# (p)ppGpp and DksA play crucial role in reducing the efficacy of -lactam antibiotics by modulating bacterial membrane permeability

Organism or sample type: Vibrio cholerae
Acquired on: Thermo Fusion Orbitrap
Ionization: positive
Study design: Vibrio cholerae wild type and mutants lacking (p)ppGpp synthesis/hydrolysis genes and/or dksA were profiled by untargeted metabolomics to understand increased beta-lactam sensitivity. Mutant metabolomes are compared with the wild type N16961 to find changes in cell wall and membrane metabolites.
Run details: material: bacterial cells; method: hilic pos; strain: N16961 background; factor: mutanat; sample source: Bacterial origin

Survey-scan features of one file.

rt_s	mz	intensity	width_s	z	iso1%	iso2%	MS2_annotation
439	950.964	8.3e4	19	-	-	-
441	620.972	2.7e6	19	-	-	-
441	336.986	1.1e6	19	1	8	-
441	743.976	4.5e5	18	1	18	-
441	472.997	2.3e5	21	1	12	-
441	703.477	1.8e5	18	-	-	-
441	744.478	1.8e5	16	2	46	-
441	498.469	1.7e5	19	-	-	-
441	770.962	1.7e5	19	1	21	-
441	736.970	1.6e5	18	-	-	-
441	785.480	1.6e5	18	-	-	-
441	852.966	1.5e5	19	1	20	-
441	531.961	1.2e5	19	-	-	-
441	847.993	1.1e5	14	-	-	-
441	695.967	1.1e5	18	-	-	-
441	908.485	1.0e5	14	-	-	-
441	919.964	9.3e4	16	-	-	-
441	622.976	8.6e4	19	-	-	-
441	268.945	8.5e4	16	-	-	-
441	900.976	7.9e4	16	-	-	-
444	784.978	1.7e6	18	1	19	5
444	418.989	1.3e6	19	1	10	-
444	866.981	1.1e6	18	1	19	5
444	582.995	8.8e5	18	1	13	3
444	661.973	5.4e5	18	1	14	-
444	825.980	2.9e5	18	2	56	-
444	642.985	2.5e5	16	-	-	-
444	765.990	2.0e5	14	1	20	-
444	375.966	1.9e5	23	-	-	-
444	539.471	1.9e5	19	-	-	-
444	814.501	1.9e5	14	-	-	-
444	855.502	1.6e5	12	-	-	-
444	283.224	1.6e5	25	1	18	-
444	255.986	1.3e5	21	-	-	-
444	818.973	1.1e5	18	-	-	-
444	978.006	1.1e5	11	-	-	-
444	561.484	9.9e4	16	-	-	-
444	989.986	9.2e4	16	-	-	-
444	602.485	9.2e4	14	-	-	-
444	268.943	8.0e4	12	-	-	-
444	929.996	7.9e4	12	2	58	-
446	268.999	3.7e7	21	1	6	1
446	351.002	2.0e7	19	1	9	2
446	433.005	1.8e7	18	1	11	2
446	515.008	1.4e7	18	1	13	3
446	597.011	9.7e6	16	1	16	3
446	679.014	7.4e6	16	1	16	4
446	761.017	4.9e6	14	1	19	4
446	843.020	3.2e6	14	1	20	5
446	567.990	2.5e6	16	1	8	-
446	526.988	2.5e6	16	1	9	-
446	702.975	2.3e6	19	1	15	-
446	608.991	1.7e6	16	1	10	-
446	925.023	1.5e6	14	1	22	6
446	649.993	1.3e6	16	1	10	-
446	690.994	1.1e6	14	1	13	-
446	500.992	1.1e6	18	1	12	3
446	731.996	8.6e5	14	1	12	-
446	664.998	7.6e5	18	1	15	-
446	638.012	7.4e5	11	1	12	-
446	720.015	6.9e5	11	1	16	-
446	568.491	6.6e5	16	-	-	-
446	772.997	6.5e5	14	1	17	-
446	527.490	5.7e5	16	2	39	-
446	747.001	5.5e5	18	1	16	-
446	485.987	5.5e5	14	-	-	-
446	948.984	5.4e5	18	1	23	6
446	609.493	5.0e5	16	-	-	-
446	802.018	4.9e5	11	1	18	-
446	813.999	4.7e5	14	1	14	-
446	650.495	4.0e5	16	1	10	-
446	855.000	3.8e5	14	1	14	-
446	829.004	3.7e5	16	1	22	-
446	621.975	3.7e5	19	-	-	-
446	560.982	3.7e5	18	1	8	-
446	297.240	3.3e5	25	1	17	-
446	691.496	3.2e5	16	2	44	-
446	601.983	3.1e5	16	-	-	-
446	732.498	3.1e5	14	-	-	-
446	519.980	3.0e5	18	-	-	-
446	896.002	2.8e5	12	1	14	-
446	773.499	2.7e5	14	-	-	-
446	720.517	2.5e5	11	2	43	-
446	679.515	2.5e5	11	-	-	-
446	802.520	2.2e5	9	-	-	-
446	911.008	2.2e5	16	1	27	-
446	724.988	2.1e5	14	-	-	-
446	638.514	2.1e5	11	2	42	-
446	761.519	2.1e5	11	-	-	-
446	884.021	2.0e5	11	2	60	-
446	683.987	1.9e5	16	2	42	-
446	713.007	1.9e5	12	2	48	-
446	672.006	1.9e5	12	-	-	-
446	937.004	1.8e5	12	1	20	-
446	621.474	1.7e5	18	-	-	-
446	754.009	1.7e5	11	-	-	-
446	843.522	1.7e5	11	-	-	-
446	806.991	1.6e5	14	1	18	-
446	795.011	1.6e5	12	2	55	-
446	631.005	1.4e5	12	2	39	-
446	993.011	1.4e5	16	1	26	-
446	490.963	1.3e5	19	-	-	-
446	556.009	1.2e5	11	-	-	-
446	877.014	1.2e5	9	-	-	-
446	867.483	1.2e5	14	2	168	-
446	597.513	1.2e5	11	-	-	-
446	486.489	1.2e5	12	-	-	-
446	836.012	1.1e5	11	2	60	-
446	896.504	1.1e5	12	-	-	-
446	966.025	1.1e5	11	2	59	-
446	925.525	1.0e5	11	-	-	-
446	888.994	8.9e4	12	2	55	-
446	540.973	8.9e4	19	-	-	-
446	725.490	7.9e4	14	-	-	-
448	616.978	2.0e5	7	-	-	-
448	534.975	2.0e5	9	-	-	-
448	657.979	1.6e5	7	-	-	-
448	739.983	1.3e5	9	-	-	-
450	284.972	2.4e6	9	1	6	7
450	366.976	1.4e6	7	1	8	8
450	448.978	1.1e6	7	1	10	-
450	530.982	7.9e5	7	1	12	-
450	612.985	4.5e5	7	1	14	-
450	575.977	3.1e5	7	2	36	-
450	694.988	3.1e5	7	-	-	-
450	776.991	1.8e5	5	-	-	-
450	554.943	1.8e5	7	-	-	-
450	636.946	1.8e5	7	-	-	-
450	546.956	1.6e5	7	-	-	-
450	710.962	1.4e5	5	-	-	-
450	698.981	1.3e5	9	-	-	-
450	858.994	1.3e5	7	-	-	-
450	669.960	1.3e5	5	-	-	-
450	587.957	1.2e5	5	-	-	-
450	751.963	1.1e5	5	-	-	-
450	792.965	1.0e5	5	-	-	-
450	780.984	9.7e4	7	-	-	-
450	800.952	9.3e4	5	-	-	-
450	833.967	9.0e4	5	-	-	-
450	722.942	7.9e4	5	-	-	-
452	202.969	8.1e5	7	1	5	7
452	250.949	6.7e5	7	-	-	-
452	308.934	3.5e5	7	-	-	-
452	242.962	3.2e5	7	-	-	-
452	390.937	2.3e5	7	-	-	-
452	316.921	2.3e5	7	-	-	-
452	472.940	1.6e5	9	-	-	-
452	270.957	1.3e5	9	-	-	-
452	120.966	1.3e5	12	-	-	-
452	210.957	1.2e5	7	-	-	-
452	300.946	9.3e4	9	-	-	-
453	72.081	8.1e5	89	-	-	-
453	89.108	5.6e5	112	-	-	-
453	144.928	4.9e5	14	-	-	-
453	234.918	2.9e5	7	-	-	-
453	168.946	1.6e5	7	-	-	-
453	274.910	1.5e5	5	-	-	-
453	112.087	1.0e5	5	-	-	-
453	266.923	1.0e5	5	-	-	-
453	318.900	8.8e4	5	-	-	-
455	250.892	9.3e4	11	-	-	-
464	103.123	8.0e4	105	-	-	-	C5H15N2+
467	160.901	1.2e5	140	-	-	-
512	147.113	1.2e5	11	1	6	-
517	175.119	4.4e5	14	1	8	-	Arginine, C6H14N4O2 [M+H]+
517	130.098	2.0e5	14	1	7	6	C5H12N3O+
517	127.098	8.3e4	14	-	-	-	C5H11N4+
549	188.176	1.5e5	103	-	-	-	N1-Acetylspermidine, C9H21N3O [M+H]+
551	283.213	8.2e4	12	1	16	-
650	157.170	2.7e5	37	1	10	-	4-Amino-2,2,6,6-tetramethylpyridine, C9H20N2 [M+H]+
806	140.002	8.2e4	584	-	-	-
840	165.051	8.4e4	371	-	-	-
922	174.160	1.2e5	245	-	-	-	C8H20N3O+
1058	419.316	1.0e5	736	-	-	-	C26H43O4+
1085	464.143	2.3e5	278	-	-	-
1100	139.112	8.1e4	300	-	-	-	Isophorone, C9H14O [M+H]+
1108	462.147	1.1e6	296	1	30	-
1108	445.120	9.3e4	296	-	-	-
1172	276.196	8.9e4	11	1	20	-
1175	570.458	1.2e5	9	1	33	-	C29H64NO9+
1175	614.484	9.4e4	9	-	-	-
1177	279.159	3.0e5	11	1	16	-	C16H23O4+
1177	526.431	1.4e5	9	1	33	-	C27H60NO8+
1177	482.405	1.4e5	11	1	27	-	C25H56NO7+
1177	149.023	1.2e5	12	1	9	-
1177	438.379	1.2e5	9	1	23	-
1177	317.115	8.5e4	9	1	16	-
1179	116.053	9.7e4	11	-	-	-
1181	297.058	3.3e5	9	1	11	16
1182	371.316	1.3e5	14	1	25	-	Di(2-ethylhexyl) adipate, C22H42O4 [M+H]+
1182	391.284	1.1e5	14	1	26	-
1184	174.160	8.1e5	190	1	10	-	C8H20N3O+
1189	344.266	1.5e5	66	1	17	-
1196	680.480	2.1e5	21	1	47	12
1198	532.440	2.5e5	21	1	35	6
1200	553.369	1.6e5	23	1	33	10
1214	176.875	1.2e5	777	-	-	-
1218	242.284	1.2e6	11	1	18	1	Tetrabutylammonium, C16H36N [M]+
